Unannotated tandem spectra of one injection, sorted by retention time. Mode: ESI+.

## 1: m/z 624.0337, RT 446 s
strong (>30%): 622.0288
medium (5-30%): 540.0050
weak (<5%): 477.9879

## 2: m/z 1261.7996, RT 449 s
strong (>30%): 326.1686 314.1144 454.2277 129.1002 794.4007 204.1323 907.4818 1091.5984 120.0797 741.3241 908.4860
medium (5-30%): 244.0924 631.3408 315.1274

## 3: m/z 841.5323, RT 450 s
strong (>30%): 120.0789 136.0748 129.1012 244.0921 171.1101
medium (5-30%): 428.2119 110.0687 211.1472 313.1824 157.1298 217.0630 242.1479 143.1160 284.1948

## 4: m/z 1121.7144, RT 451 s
strong (>30%): 326.1691 315.1257 204.1329 120.0785 314.1138 454.2279 136.0738 794.4048 907.4843 129.1003 317.2136 429.1797 525.2644 286.1192

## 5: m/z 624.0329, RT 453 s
strong (>30%): 622.0294
medium (5-30%): 540.0045 477.9872
weak (<5%): 558.0154

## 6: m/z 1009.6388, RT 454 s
strong (>30%): 326.1710 120.0786 136.0745 315.1265 183.1475 204.1309 794.4047 129.1015 171.1113 454.2253 244.0920 429.1793 314.1147 217.0642

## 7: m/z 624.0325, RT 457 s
strong (>30%): 622.0290
medium (5-30%): 540.0049 477.9882
weak (<5%): 558.0154

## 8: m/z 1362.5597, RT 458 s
strong (>30%): 484.2494 302.0780 415.1638 320.0895 284.0654 433.1722 587.2551 562.2142 644.2792
medium (5-30%): 485.2548 120.0805 761.3178 272.1729 387.1717

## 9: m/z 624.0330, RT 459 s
strong (>30%): 622.0283
medium (5-30%): 540.0049 477.9873
weak (<5%): 558.0157 475.9927 393.9694

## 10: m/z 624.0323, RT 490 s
strong (>30%): 622.0291
medium (5-30%): 540.0045
weak (<5%): 477.9893

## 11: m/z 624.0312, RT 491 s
strong (>30%): 622.0288
medium (5-30%): 540.0046
weak (<5%): 477.9880 558.0148

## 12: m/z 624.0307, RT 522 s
strong (>30%): 622.0294
medium (5-30%): 540.0049 477.9877
weak (<5%): 393.9698 558.0149

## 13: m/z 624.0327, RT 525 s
strong (>30%): 622.0287
medium (5-30%): 540.0047 477.9873
weak (<5%): 558.0140

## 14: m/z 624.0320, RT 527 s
strong (>30%): 622.0287
medium (5-30%): 540.0043
weak (<5%): 477.9889

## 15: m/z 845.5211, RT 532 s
strong (>30%): 845.5211
medium (5-30%): 129.1006 201.1241 136.0758 199.1065 159.0941 820.0580 622.0318 605.3309 621.2904 378.7227 793.9585 366.1672 627.3848

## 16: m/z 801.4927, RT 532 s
strong (>30%): 801.4968
medium (5-30%): 136.0755 120.0810 622.0261
weak (<5%): 531.0366 477.8722 188.1240 197.1200 737.7576 184.0727 110.0582 343.2062 563.5859 312.1159

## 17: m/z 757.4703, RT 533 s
strong (>30%): 757.4702
medium (5-30%): 184.0720
weak (<5%): 439.3012 129.1008 438.2949 235.1501 460.2749 236.1235 233.1929 228.0413 546.3490 88.9156 120.0792 632.3287

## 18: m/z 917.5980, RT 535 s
strong (>30%): 480.3035 339.2884 438.2951 340.2919 481.3052 284.2884
medium (5-30%): 462.2933 266.2819 439.2966 420.2852 463.2927 217.1343 120.0793 622.0235

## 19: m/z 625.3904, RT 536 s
strong (>30%): 622.0287 623.0314 625.3911
medium (5-30%): 540.0039 541.0068 477.9873
weak (<5%): 475.9914 455.9824

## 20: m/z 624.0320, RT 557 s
strong (>30%): 622.0291
medium (5-30%): 540.0043
weak (<5%): 477.9886

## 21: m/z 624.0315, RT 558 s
strong (>30%): 622.0288
medium (5-30%): 540.0052 558.0146
weak (<5%): 477.9876

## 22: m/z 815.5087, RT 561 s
strong (>30%): 815.5111
medium (5-30%): 184.0710 129.1019 338.1718 412.3099 568.3098 450.7908 518.4776 317.2357 325.1939 581.2875 651.9527 673.9500 393.2262

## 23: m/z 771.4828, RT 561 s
strong (>30%): 771.4854
medium (5-30%): 129.1003 499.8283 380.4111 420.0677 188.1021 186.1009 597.1275 259.0022 327.8274 185.0741 229.0659 531.9987 262.1597

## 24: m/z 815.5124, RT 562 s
strong (>30%): 815.5157
medium (5-30%): 159.0900 184.0698 129.0983 433.7068 120.0786 172.8440 341.3051 555.8074 125.0007 130.0863 133.0539 68.0794 149.0928

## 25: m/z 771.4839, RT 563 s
strong (>30%): 771.4820
medium (5-30%): 184.0742 567.9547 129.1016 426.5090 142.0234 316.1569 187.1133 549.9789 581.4739 527.7297 569.7943 487.7564 106.0485

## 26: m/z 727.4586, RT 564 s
strong (>30%): 727.4581
medium (5-30%): 263.0972 232.9270 161.9915
weak (<5%): 331.1651 321.1851 392.7850 598.2842 420.1899 152.1668 151.1094 199.1753 305.2775 640.0900

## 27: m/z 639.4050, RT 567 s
strong (>30%): 639.4081
medium (5-30%): 184.0746 287.1458 335.1270 301.1366 122.0634
weak (<5%): 186.0855 280.0006 89.0636 133.1043 327.2264 319.9782 361.9833 410.4914

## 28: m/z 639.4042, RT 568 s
strong (>30%): 639.4063
medium (5-30%): 184.0683 149.0206 104.1045 360.3664 301.1428 450.1367 210.0170 458.2153 517.0029
weak (<5%): 226.0582 278.0780 428.0208 437.1784

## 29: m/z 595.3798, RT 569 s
strong (>30%): 595.3787
medium (5-30%): 301.1396 319.2210 317.1118 149.0253
weak (<5%): 479.2807 314.2227 136.0629 381.1383 144.0774 271.9696 297.0877 104.1045 175.0698

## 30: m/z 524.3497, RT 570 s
strong (>30%): 184.0650
medium (5-30%): 341.2900 104.1022 524.3477 506.3380
weak (<5%): 124.9930 342.2927 354.2843 185.0681 155.0030

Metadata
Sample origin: Homo sapiens
Instrument: maXis
This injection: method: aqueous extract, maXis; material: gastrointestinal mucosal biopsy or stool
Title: Human dataset
